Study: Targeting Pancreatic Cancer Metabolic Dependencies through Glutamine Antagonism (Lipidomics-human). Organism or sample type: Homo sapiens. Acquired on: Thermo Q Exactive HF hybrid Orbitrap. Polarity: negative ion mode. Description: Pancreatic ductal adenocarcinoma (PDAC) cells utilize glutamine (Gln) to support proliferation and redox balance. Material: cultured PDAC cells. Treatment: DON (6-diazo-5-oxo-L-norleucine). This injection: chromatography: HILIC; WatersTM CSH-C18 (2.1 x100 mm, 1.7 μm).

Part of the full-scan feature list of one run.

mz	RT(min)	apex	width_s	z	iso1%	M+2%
121.480	11.60	6.8e4	11	-	-	-
147.042	11.60	6.2e4	15	-	-	-
102.074	11.60	5.7e4	10	-	-	-
157.122	11.60	5.1e4	24	-	-	-
77.746	11.60	5.0e4	10	-	-	-
77.784	11.60	4.6e4	7	-	-	-
118.050	11.60	4.5e4	8	-	-	-
77.761	11.60	4.1e4	19	-	-	-
121.482	11.60	3.8e4	18	-	-	-
337.049	11.60	3.7e4	8	-	-	-
77.775	11.60	3.7e4	15	-	-	-
121.506	11.60	3.6e4	14	-	-	-
307.349	11.60	3.3e4	12	-	-	-
77.766	11.60	3.2e4	16	-	-	-
121.535	11.60	3.0e4	14	-	-	-
121.529	11.60	3.0e4	14	-	-	-
145.661	11.60	2.7e4	9	-	-	-
77.715	11.60	2.6e4	18	-	-	-
77.759	11.60	2.5e4	22	-	-	-
242.942	11.60	2.4e4	20	-	-	-
93.484	11.60	2.2e4	27	-	-	-
497.079	11.60	2.1e4	15	-	-	-
486.000	11.63	1.1e5	12	-	-	-
94.962	11.63	9.2e4	11	-	-	-
121.546	11.63	5.6e4	12	-	-	-
225.969	11.63	5.5e4	12	-	-	-
112.050	11.63	5.3e4	25	-	-	-
145.980	11.63	5.0e4	19	-	-	-
304.060	11.63	4.6e4	14	-	-	-
77.778	11.63	4.4e4	8	-	-	-
77.739	11.63	4.4e4	11	-	-	-
121.435	11.63	3.9e4	18	-	-	-
121.533	11.63	3.5e4	15	-	-	-
121.486	11.63	3.5e4	10	-	-	-
121.512	11.63	3.4e4	10	-	-	-
77.754	11.63	3.2e4	8	-	-	-
77.794	11.63	3.1e4	12	-	-	-
77.776	11.63	3.0e4	12	-	-	-
77.805	11.63	2.8e4	24	-	-	-
93.482	11.63	2.7e4	16	-	-	-
77.754	11.63	2.7e4	19	-	-	-
77.788	11.63	2.6e4	8	-	-	-
317.065	11.63	2.5e4	9	-	-	-
343.075	11.66	5.4e4	14	-	-	-
486.174	11.66	5.3e4	23	-	-	-
88.024	11.66	4.8e4	11	-	-	-
174.541	11.66	4.5e4	14	-	-	-
121.516	11.66	4.3e4	10	-	-	-
173.540	11.66	4.0e4	11	-	-	-
77.768	11.66	3.9e4	8	-	-	-
77.794	11.66	3.8e4	11	-	-	-
316.083	11.66	3.8e4	12	-	-	-
309.076	11.66	3.5e4	27	-	-	-
177.033	11.66	3.2e4	18	-	-	-
88.054	11.66	3.1e4	10	-	-	-
372.988	11.66	2.8e4	21	-	-	-
227.966	11.66	2.7e4	21	-	-	-
77.765	11.66	2.6e4	19	-	-	-
121.939	11.66	2.6e4	48	-	-	-
343.062	11.66	2.6e4	10	-	-	-
77.715	11.66	2.6e4	22	-	-	-
215.998	11.66	2.5e4	26	-	-	-
359.040	11.66	2.4e4	10	-	-	-
77.805	11.66	2.2e4	15	-	-	-
91.005	11.66	2.1e4	36	-	-	-
77.783	11.68	1.2e5	14	-	-	-
121.545	11.68	9.6e4	19	-	-	-
122.984	11.68	6.2e4	9	-	-	-
71.013	11.68	6.0e4	15	-	-	-
485.818	11.68	4.6e4	16	-	-	-
77.751	11.68	4.3e4	10	-	-	-
329.111	11.68	3.6e4	7	-	-	-
121.483	11.68	3.2e4	9	-	-	-
77.767	11.68	2.8e4	18	-	-	-
229.965	11.68	2.7e4	11	-	-	-
371.070	11.68	2.2e4	8	-	-	-
259.993	11.68	2.1e4	23	-	-	-
128.009	11.70	6.9e4	6	-	-	-
96.976	11.70	5.9e4	23	-	-	-
273.965	11.70	5.0e4	14	-	-	-
77.726	11.70	4.6e4	16	-	-	-
77.760	11.70	4.6e4	15	-	-	-
114.040	11.70	4.5e4	12	-	-	-
77.777	11.70	4.0e4	11	-	-	-
121.511	11.70	3.7e4	15	-	-	-
139.949	11.70	2.2e4	11	-	-	-
86.971	11.70	2.2e4	19	-	-	-
354.060	11.70	2.1e4	11	-	-	-
80.010	11.70	2.0e4	34	-	-	-
199.075	11.70	1.9e4	20	-	-	-
130.023	11.72	8.2e4	4	-	-	-
174.067	11.72	8.2e4	7	-	-	-
173.956	11.72	6.8e4	15	-	-	-
229.997	11.72	6.6e4	11	-	-	-
196.022	11.72	6.6e4	11	-	-	-
134.048	11.72	5.9e4	4	-	-	-
98.023	11.72	4.7e4	11	-	-	-
157.122	11.72	4.3e4	6	-	-	-
113.997	11.72	3.5e4	5	-	-	-
253.216	11.72	2.3e4	24	-	-	-
214.020	11.72	2.2e4	15	-	-	-
485.994	11.75	5.8e4	8	-	-	-
321.086	11.75	5.0e4	12	-	-	-
119.942	11.75	4.5e4	9	-	-	-
70.029	11.75	3.6e4	14	-	-	-
172.957	11.75	3.3e4	9	-	-	-
93.033	11.75	3.2e4	63	-	-	-
351.093	11.75	3.0e4	8	-	-	-
245.061	11.75	2.5e4	18	-	-	-
98.923	11.75	2.2e4	33	-	-	-
121.476	11.77	1.2e5	6	-	-	-
77.747	11.77	1.1e5	4	-	-	-
121.498	11.77	9.4e4	5	-	-	-
77.770	11.77	7.3e4	8	-	-	-
173.497	11.77	6.3e4	8	-	-	-
168.042	11.77	4.7e4	9	-	-	-
88.054	11.77	4.7e4	24	-	-	-
77.776	11.77	3.1e4	19	-	-	-
174.071	11.77	2.3e4	6	-	-	-
77.772	11.79	9.4e4	5	-	-	-
77.749	11.79	9.0e4	6	-	-	-
94.996	11.79	8.6e4	12	-	-	-
267.071	11.79	7.4e4	21	-	-	-
122.984	11.79	7.0e4	20	-	-	-
77.783	11.79	6.1e4	11	-	-	-
152.926	11.79	3.2e4	16	-	-	-
84.008	11.79	3.1e4	10	-	-	-
93.017	11.79	2.5e4	39	-	-	-
160.060	11.81	1.2e5	12	-	-	-
114.936	11.81	5.3e4	20	-	-	-
307.074	11.81	4.4e4	13	-	-	-
75.993	11.81	4.0e4	30	-	-	-
284.266	11.81	2.0e4	6	-	-	-
231.061	11.83	1.3e5	13	-	-	-
272.053	11.83	1.2e5	15	1	7	-
121.498	11.83	6.3e4	16	-	-	-
77.737	11.83	4.9e4	9	-	-	-
114.935	11.83	4.7e4	19	-	-	-
71.013	11.83	4.6e4	8	-	-	-
181.014	11.83	4.0e4	10	-	-	-
152.010	11.83	3.9e4	16	-	-	-
152.926	11.83	3.2e4	8	-	-	-
95.960	11.85	8.0e4	21	-	-	-
107.932	11.85	4.7e4	22	-	-	-
94.991	11.85	3.6e4	21	-	-	-
119.942	11.85	3.4e4	20	-	-	-
77.782	11.88	3.5e4	7	-	-	-
308.098	11.88	2.8e4	16	-	-	-
329.061	11.88	2.6e4	28	-	-	-
159.021	11.88	2.4e4	10	-	-	-
211.954	11.88	2.2e4	16	-	-	-
77.776	11.88	2.1e4	8	-	-	-
292.059	11.88	1.9e4	10	-	-	-
121.520	11.90	7.5e4	8	-	-	-
172.009	11.90	4.4e4	12	-	-	-
287.048	11.90	4.2e4	10	-	-	-
96.951	11.90	4.0e4	14	-	-	-
78.945	11.90	3.1e4	17	-	-	-
76.957	11.90	2.7e4	38	-	-	-
77.027	11.90	2.1e4	5	-	-	-
154.011	11.92	9.4e4	13	-	-	-
77.747	11.92	5.1e4	9	-	-	-
136.036	11.92	4.7e4	15	-	-	-
76.990	11.92	4.5e4	25	-	-	-
77.781	11.92	4.2e4	7	-	-	-
121.541	11.92	3.0e4	8	-	-	-
133.026	11.92	3.0e4	11	-	-	-
119.015	11.92	2.2e4	10	-	-	-
486.165	11.92	1.9e4	11	-	-	-
137.069	11.94	5.8e4	4	-	-	-
90.955	11.94	5.6e4	18	-	-	-
90.986	11.94	4.8e4	4	-	-	-
88.054	11.94	3.6e4	7	-	-	-
78.966	11.94	3.3e4	22	-	-	-
108.041	11.94	3.1e4	5	-	-	-
137.103	11.94	2.2e4	41	-	-	-
100.985	11.94	2.0e4	17	-	-	-
77.770	11.96	5.3e4	7	-	-	-
77.781	11.96	3.4e4	5	-	-	-
161.045	11.96	2.6e4	20	-	-	-
270.005	11.96	2.5e4	15	-	-	-
159.022	11.96	2.3e4	7	-	-	-
166.053	11.98	9.3e4	17	-	-	-
213.991	11.98	6.5e4	9	-	-	-
121.520	11.98	6.2e4	8	-	-	-
468.128	11.98	3.5e4	25	-	-	-
485.983	11.98	3.2e4	8	-	-	-
236.029	11.98	2.9e4	12	-	-	-
147.029	11.98	2.6e4	15	-	-	-
94.996	12.01	8.9e4	7	-	-	-
104.053	12.01	8.8e4	5	-	-	-
96.976	12.01	7.2e4	55	-	-	-
90.986	12.01	5.6e4	7	-	-	-
154.095	12.01	4.8e4	5	-	-	-
77.747	12.01	4.5e4	13	-	-	-
152.534	12.01	2.8e4	11	-	-	-
77.027	12.03	5.4e4	15	-	-	-
144.013	12.03	3.9e4	7	-	-	-
556.163	12.03	3.4e4	11	-	-	-
82.953	12.03	3.4e4	51	-	-	-
